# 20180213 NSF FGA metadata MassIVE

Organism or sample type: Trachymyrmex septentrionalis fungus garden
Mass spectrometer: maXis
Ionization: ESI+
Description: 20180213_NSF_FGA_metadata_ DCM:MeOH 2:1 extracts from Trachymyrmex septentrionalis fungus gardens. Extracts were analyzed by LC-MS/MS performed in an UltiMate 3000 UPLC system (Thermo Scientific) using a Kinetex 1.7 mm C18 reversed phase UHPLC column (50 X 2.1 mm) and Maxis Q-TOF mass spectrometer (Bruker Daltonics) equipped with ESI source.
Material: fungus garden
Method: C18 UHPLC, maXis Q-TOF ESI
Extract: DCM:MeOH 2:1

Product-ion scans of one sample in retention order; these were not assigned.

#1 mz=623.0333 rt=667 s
[
623.034: 1.00
620.383: 0.08
559.035: 0.09
558.011: 0.22
541.014: 0.08
540.005: 0.90
477.990: 0.38
476.002: 0.15
455.985: 0.08
415.985: 0.16
393.968: 0.08
359.056: 0.08
331.955: 0.14
309.963: 0.08
292.938: 0.10
260.948: 0.09
226.062: 0.08
207.954: 0.08
]

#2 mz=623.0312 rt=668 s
[
623.031: 1.00
620.629: 0.08
558.019: 0.30
540.009: 0.87
477.991: 0.39
476.006: 0.26
455.985: 0.14
415.960: 0.12
395.964: 0.11
394.924: 0.07
393.969: 0.12
352.947: 0.08
333.948: 0.07
332.966: 0.10
311.901: 0.07
311.145: 0.10
285.947: 0.07
245.938: 0.09
]

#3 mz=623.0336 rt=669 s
[
623.027: 0.84
619.369: 0.08
558.019: 0.21
540.989: 0.08
540.114: 0.08
540.005: 1.00
477.992: 0.19
475.983: 0.16
455.978: 0.24
415.958: 0.08
413.973: 0.20
393.964: 0.13
352.951: 0.12
311.950: 0.10
285.947: 0.08
246.983: 0.09
168.005: 0.11
121.975: 0.10
]

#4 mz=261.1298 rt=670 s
[
261.131: 1.00
256.894: 0.16
215.162: 0.17
202.866: 0.15
201.068: 0.19
181.993: 0.15
163.142: 0.07
162.113: 0.20
154.986: 0.17
152.144: 0.05
]

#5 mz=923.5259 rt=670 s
[
923.530: 0.68
920.672: 0.13
834.649: 0.12
775.568: 0.12
647.245: 0.16
646.233: 0.76
645.228: 1.00
627.307: 0.14
627.217: 0.20
623.196: 0.12
595.201: 0.16
593.273: 0.16
570.217: 0.12
553.281: 0.16
551.217: 0.28
486.355: 0.27
355.080: 0.25
197.100: 0.16
]

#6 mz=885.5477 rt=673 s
[
885.557: 1.00
826.564: 0.09
825.539: 0.09
777.341: 0.08
776.992: 0.09
748.530: 0.12
746.999: 0.11
746.588: 0.09
746.461: 0.08
729.569: 0.10
548.243: 0.09
547.227: 0.09
487.246: 0.12
477.316: 0.10
453.345: 0.09
449.058: 0.08
351.088: 0.14
329.909: 0.09
]

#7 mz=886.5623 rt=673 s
[
886.550: 1.00
885.039: 0.11
884.533: 0.12
883.569: 0.17
870.597: 0.15
802.991: 0.11
650.991: 0.14
644.998: 0.18
606.298: 0.12
603.531: 0.13
575.254: 0.13
515.226: 0.12
478.333: 0.13
432.730: 0.13
425.145: 0.15
255.054: 0.15
227.015: 0.17
184.887: 0.11
]

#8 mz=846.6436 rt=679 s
[
846.645: 1.00
843.569: 0.14
842.665: 0.10
822.920: 0.15
787.585: 0.07
780.636: 0.09
734.505: 0.14
604.388: 0.08
560.378: 0.13
531.880: 0.07
521.280: 0.07
480.992: 0.07
460.294: 0.07
368.996: 0.07
367.043: 0.10
279.097: 0.10
277.023: 0.10
145.103: 0.14
]

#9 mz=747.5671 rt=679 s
[
747.576: 1.00
745.545: 0.30
745.150: 0.12
744.550: 0.18
701.609: 0.11
682.275: 0.10
681.964: 0.14
664.957: 0.10
655.220: 0.12
634.459: 0.15
633.451: 0.13
628.573: 0.11
544.304: 0.10
521.351: 0.14
521.310: 0.10
246.051: 0.10
115.962: 0.11
107.970: 0.18
]

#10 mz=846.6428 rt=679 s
[
846.638: 1.00
844.579: 0.05
843.655: 0.05
735.527: 0.09
734.509: 0.12
673.465: 0.05
622.396: 0.07
605.476: 0.05
561.314: 0.05
526.969: 0.07
493.332: 0.05
492.335: 0.07
418.240: 0.06
371.253: 0.05
226.953: 0.05
226.867: 0.07
207.101: 0.05
206.978: 0.07
]

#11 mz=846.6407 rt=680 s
[
846.639: 1.00
844.569: 0.05
777.288: 0.05
735.547: 0.09
734.516: 0.16
711.988: 0.06
690.989: 0.05
604.458: 0.11
604.368: 0.05
521.309: 0.07
394.268: 0.04
362.918: 0.04
246.986: 0.07
239.905: 0.05
232.042: 0.06
181.055: 0.07
174.075: 0.05
165.167: 0.07
]

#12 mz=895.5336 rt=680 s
[
895.527: 0.22
761.002: 0.11
620.252: 0.11
618.243: 0.34
617.233: 0.36
616.232: 0.09
613.395: 0.12
585.227: 0.09
575.504: 0.12
542.231: 0.28
541.221: 1.00
541.169: 0.27
540.245: 0.12
373.342: 0.10
362.994: 0.13
358.981: 0.12
233.018: 0.13
226.949: 0.11
]
